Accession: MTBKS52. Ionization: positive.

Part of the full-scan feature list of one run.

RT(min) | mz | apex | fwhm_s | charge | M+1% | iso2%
13.31 | 117.961 | 1.3e1 | 5 | - | - | -
13.31 | 112.967 | 8.1e0 | 3 | - | - | -
13.32 | 137.967 | 1.5e1 | 5 | - | - | -
13.33 | 141.959 | 2.7e1 | 9 | - | - | -
13.33 | 241.883 | 2.0e1 | 4 | - | - | -
13.34 | 113.969 | 2.9e1 | 30 | - | - | -
13.34 | 143.960 | 4.3e1 | 8 | - | - | -
13.34 | 243.882 | 3.1e1 | 4 | - | - | -
13.35 | 101.967 | 8.1e0 | 4 | - | - | -
13.35 | 338.272 | 6.8e0 | 6 | - | - | -
13.36 | 182.962 | 3.8e1 | 7 | - | - | -
13.36 | 115.969 | 3.4e1 | 22 | - | - | -
13.36 | 353.256 | 3.0e1 | 4 | - | - | -
13.36 | 110.021 | 2.6e1 | 4 | - | - | -
13.36 | 156.984 | 1.5e1 | 6 | - | - | -
13.36 | 185.987 | 8.1e0 | 6 | - | - | -
13.37 | 165.989 | 2.6e1 | 7 | - | - | -
13.38 | 101.077 | 2.2e1 | 3 | - | - | -
13.38 | 183.964 | 9.1e0 | 4 | - | - | -
13.39 | 142.992 | 1.9e1 | 27 | - | - | -
13.39 | 337.262 | 3.0e1 | 6 | - | - | -
13.40 | 114.017 | 8.3e0 | 9 | - | - | -
13.41 | 284.907 | 1.5e1 | 6 | - | - | -
13.42 | 140.960 | 1.4e1 | 12 | - | - | -
13.42 | 117.972 | 1.2e1 | 4 | - | - | -
13.43 | 138.983 | 1.4e1 | 6 | - | - | -
13.44 | 241.873 | 1.8e1 | 4 | - | - | -
13.44 | 128.954 | 8.8e0 | 5 | - | - | -
13.45 | 145.955 | 2.3e1 | 7 | - | - | -
13.45 | 101.514 | 1.2e1 | 23 | - | - | -
13.45 | 178.987 | 1.3e1 | 3 | - | - | -
13.46 | 182.968 | 4.5e1 | 4 | - | - | -
13.47 | 111.122 | 1.2e1 | 7 | - | - | -
13.47 | 102.134 | 8.9e0 | 8 | - | - | -
13.49 | 124.959 | 8.1e0 | 4 | - | - | -
13.50 | 101.015 | 1.1e1 | 8 | - | - | -
13.50 | 507.225 | 7.2e0 | 4 | - | - | -
13.50 | 447.226 | 4.7e1 | 4 | - | - | -
13.50 | 509.259 | 2.4e1 | 4 | - | - | -
13.50 | 241.878 | 2.1e1 | 5 | - | - | -
13.51 | 125.976 | 1.4e1 | 5 | - | - | -
13.51 | 128.952 | 1.0e1 | 5 | - | - | -
13.52 | 491.243 | 2.9e1 | 6 | - | - | -
13.52 | 302.970 | 2.6e1 | 9 | - | - | -
13.52 | 100.017 | 2.0e1 | 8 | - | - | -
13.53 | 243.880 | 2.9e1 | 2 | - | - | -
13.53 | 425.184 | 1.0e1 | 4 | - | - | -
13.54 | 141.989 | 3.6e1 | 3 | - | - | -
13.54 | 337.263 | 3.2e1 | 11 | - | - | -
13.54 | 117.965 | 1.3e1 | 11 | - | - | -
13.54 | 286.897 | 9.1e0 | 3 | - | - | -
13.55 | 483.245 | 2.9e1 | 11 | - | - | -
13.55 | 290.601 | 2.0e1 | 5 | - | - | -
13.55 | 156.993 | 1.9e1 | 3 | - | - | -
13.55 | 537.153 | 1.4e1 | 5 | - | - | -
13.55 | 531.244 | 1.1e1 | 6 | - | - | -
13.56 | 130.011 | 7.1e0 | 11 | - | - | -
13.56 | 505.227 | 5.2e1 | 7 | - | - | -
13.56 | 110.024 | 2.7e1 | 7 | - | - | -
13.56 | 101.012 | 1.0e1 | 5 | - | - | -
13.57 | 186.974 | 3.0e1 | 6 | - | - | -
13.58 | 184.982 | 5.2e1 | 4 | - | - | -
13.58 | 188.985 | 7.1e0 | 6 | - | - | -
13.59 | 270.085 | 2.3e1 | 4 | - | - | -
13.59 | 506.228 | 2.1e1 | 4 | - | - | -
13.60 | 145.960 | 2.2e1 | 12 | - | - | -
13.60 | 541.153 | 1.5e1 | 3 | - | - | -
13.60 | 284.907 | 1.5e1 | 9 | - | - | -
13.60 | 140.958 | 9.5e0 | 5 | - | - | -
13.61 | 142.991 | 1.9e1 | 4 | - | - | -
13.61 | 540.164 | 1.2e1 | 5 | - | - | -
13.61 | 178.987 | 1.0e1 | 3 | - | - | -
13.61 | 124.966 | 7.0e0 | 6 | - | - | -
13.61 | 140.998 | 4.5e1 | 24 | - | - | -
13.61 | 243.880 | 3.8e1 | 7 | - | - | -
13.61 | 100.019 | 1.5e1 | 7 | - | - | -
13.62 | 182.968 | 3.7e1 | 5 | - | - | -
13.62 | 101.076 | 2.2e1 | 11 | - | - | -
13.63 | 115.969 | 3.3e1 | 13 | - | - | -
13.64 | 270.091 | 1.2e1 | 3 | - | - | -
13.66 | 141.001 | 3.8e1 | 10 | - | - | -
13.66 | 101.017 | 1.5e1 | 3 | - | - | -
13.67 | 284.898 | 1.7e1 | 9 | - | - | -
13.69 | 165.993 | 1.9e1 | 4 | - | - | -
13.69 | 491.148 | 7.1e0 | 5 | - | - | -
13.70 | 115.972 | 3.0e1 | 8 | - | - | -
13.71 | 141.959 | 4.3e1 | 5 | - | - | -
13.71 | 178.995 | 8.1e0 | 4 | - | - | -
13.72 | 113.971 | 2.2e1 | 4 | - | - | -
13.72 | 101.075 | 2.1e1 | 6 | - | - | -
13.73 | 111.524 | 5.3e1 | 41 | - | - | -
13.73 | 223.984 | 3.1e1 | 5 | - | - | -
13.73 | 117.966 | 1.3e1 | 10 | - | - | -
13.75 | 101.014 | 1.0e1 | 9 | - | - | -
13.75 | 111.982 | 8.1e0 | 7 | - | - | -
13.76 | 243.884 | 3.7e1 | 6 | - | - | -
13.77 | 100.016 | 1.7e1 | 11 | - | - | -
13.78 | 512.380 | 1.7e1 | 3 | - | - | -
13.78 | 114.022 | 9.1e0 | 7 | - | - | -
13.78 | 141.000 | 4.0e1 | 10 | - | - | -
13.79 | 141.982 | 4.8e1 | 7 | - | - | -
13.79 | 145.958 | 2.8e1 | 6 | - | - | -
13.79 | 101.079 | 1.9e1 | 8 | - | - | -
13.79 | 313.894 | 1.7e1 | 6 | - | - | -
13.79 | 100.966 | 1.0e1 | 6 | - | - | -
13.80 | 243.877 | 3.4e1 | 4 | - | - | -
13.80 | 158.962 | 2.1e1 | 8 | - | - | -
13.80 | 128.955 | 1.0e1 | 4 | - | - | -
13.81 | 165.987 | 2.1e1 | 3 | - | - | -
13.81 | 113.970 | 2.1e1 | 7 | - | - | -
13.82 | 101.511 | 1.4e1 | 8 | - | - | -
13.83 | 417.221 | 1.5e1 | 5 | - | - | -
13.83 | 163.989 | 7.1e0 | 5 | - | - | -
13.83 | 110.022 | 2.7e1 | 6 | - | - | -
13.85 | 385.273 | 8.1e0 | 4 | - | - | -
13.86 | 158.009 | 9.1e0 | 5 | - | - | -
13.87 | 140.997 | 4.7e1 | 21 | - | - | -
13.88 | 137.969 | 1.4e1 | 16 | - | - | -
13.88 | 337.265 | 1.4e1 | 5 | - | - | -
13.90 | 144.987 | 1.5e1 | 8 | - | - | -
13.91 | 115.970 | 3.4e1 | 8 | - | - | -
13.91 | 149.029 | 6.9e0 | 4 | - | - | -
13.92 | 113.019 | 3.4e1 | 72 | - | - | -
13.93 | 141.977 | 5.8e1 | 5 | - | - | -
13.93 | 113.967 | 1.7e1 | 4 | - | - | -
13.94 | 284.907 | 2.3e1 | 4 | - | - | -
13.94 | 524.498 | 1.2e1 | 3 | - | - | -
13.94 | 417.225 | 1.9e1 | 3 | - | - | -
13.94 | 117.966 | 1.4e1 | 4 | - | - | -
13.95 | 243.881 | 4.3e1 | 17 | - | - | -
13.95 | 186.977 | 4.1e1 | 10 | - | - | -
13.95 | 619.391 | 8.1e0 | 7 | - | - | -
13.96 | 417.217 | 1.6e1 | 6 | - | - | -
13.98 | 142.988 | 2.2e1 | 3 | - | - | -
13.99 | 138.978 | 9.1e0 | 4 | - | - | -
14.00 | 145.959 | 2.6e1 | 6 | - | - | -
14.01 | 113.968 | 2.0e1 | 8 | - | - | -
14.01 | 313.892 | 1.4e1 | 6 | - | - | -
14.01 | 282.898 | 9.1e0 | 7 | - | - | -
14.02 | 158.965 | 1.9e1 | 9 | - | - | -
14.03 | 182.965 | 3.7e1 | 12 | - | - | -
14.03 | 286.894 | 1.4e1 | 6 | - | - | -
14.03 | 639.128 | 1.0e1 | 4 | - | - | -
14.03 | 102.130 | 7.1e0 | 6 | - | - | -
14.04 | 145.955 | 2.1e1 | 12 | - | - | -
14.05 | 140.999 | 4.7e1 | 9 | - | - | -
14.05 | 223.983 | 2.6e1 | 12 | - | - | -
14.05 | 142.995 | 2.5e1 | 10 | - | - | -
14.05 | 578.532 | 1.0e1 | 5 | - | - | -
14.05 | 178.992 | 8.8e0 | 3 | - | - | -
14.05 | 245.877 | 2.0e1 | 6 | - | - | -
14.05 | 638.655 | 7.1e0 | 3 | - | - | -
14.05 | 476.397 | 7.1e0 | 4 | - | - | -
14.06 | 154.969 | 2.0e1 | 5 | - | - | -
14.06 | 286.901 | 1.3e1 | 7 | - | - | -
14.06 | 715.118 | 1.1e1 | 5 | - | - | -
14.07 | 466.406 | 1.6e1 | 4 | - | - | -
14.08 | 284.903 | 1.8e1 | 6 | - | - | -
14.09 | 112.519 | 3.2e1 | 8 | - | - | -
14.09 | 241.882 | 2.6e1 | 3 | - | - | -
14.09 | 646.607 | 8.1e0 | 7 | - | - | -
14.09 | 478.403 | 7.1e0 | 4 | - | - | -
14.10 | 137.967 | 1.2e1 | 3 | - | - | -
14.10 | 207.014 | 7.1e0 | 5 | - | - | -
14.11 | 113.021 | 3.4e1 | 7 | - | - | -
14.11 | 100.017 | 2.3e1 | 12 | - | - | -
14.11 | 540.520 | 8.7e0 | 5 | - | - | -
14.11 | 580.538 | 8.1e0 | 6 | - | - | -
14.11 | 574.506 | 1.0e1 | 6 | - | - | -
14.13 | 550.496 | 1.3e1 | 2 | - | - | -
14.15 | 145.958 | 2.9e1 | 8 | - | - | -
14.16 | 101.015 | 1.4e1 | 18 | - | - | -
14.16 | 435.062 | 7.1e0 | 3 | - | - | -
14.16 | 137.971 | 1.2e1 | 8 | - | - | -
14.17 | 715.147 | 1.2e1 | 5 | - | - | -
14.17 | 117.966 | 1.2e1 | 4 | - | - | -
14.17 | 564.524 | 9.5e0 | 6 | - | - | -
14.18 | 141.958 | 2.5e1 | 3 | - | - | -
14.19 | 632.582 | 1.1e1 | 4 | - | - | -
14.19 | 293.877 | 8.1e0 | 6 | - | - | -
14.20 | 101.512 | 1.5e1 | 17 | - | - | -
14.20 | 580.545 | 1.1e1 | 5 | - | - | -
14.21 | 182.963 | 3.8e1 | 9 | - | - | -
14.21 | 158.964 | 2.3e1 | 9 | - | - | -
14.21 | 869.215 | 1.3e1 | 4 | - | - | -
14.21 | 807.319 | 1.1e1 | 4 | - | - | -
14.22 | 498.289 | 4.4e1 | 3 | - | - | -
14.22 | 867.231 | 1.4e1 | 4 | - | - | -
14.22 | 487.313 | 1.1e1 | 4 | - | - | -
14.22 | 384.675 | 4.4e1 | 7 | - | - | -
14.22 | 739.370 | 3.1e1 | 3 | 2 | 97 | -
14.22 | 165.988 | 2.4e1 | 8 | - | - | -
14.22 | 273.076 | 2.0e1 | 3 | - | - | -
14.22 | 425.262 | 1.3e1 | 4 | - | - | -
14.22 | 354.924 | 7.1e0 | 3 | - | - | -
14.22 | 498.481 | 7.1e0 | 5 | - | - | -
14.23 | 186.977 | 3.9e1 | 8 | - | - | -
14.23 | 506.441 | 1.0e1 | 3 | - | - | -
14.24 | 144.988 | 1.5e1 | 4 | - | - | -
14.24 | 620.562 | 9.1e0 | 7 | - | - | -
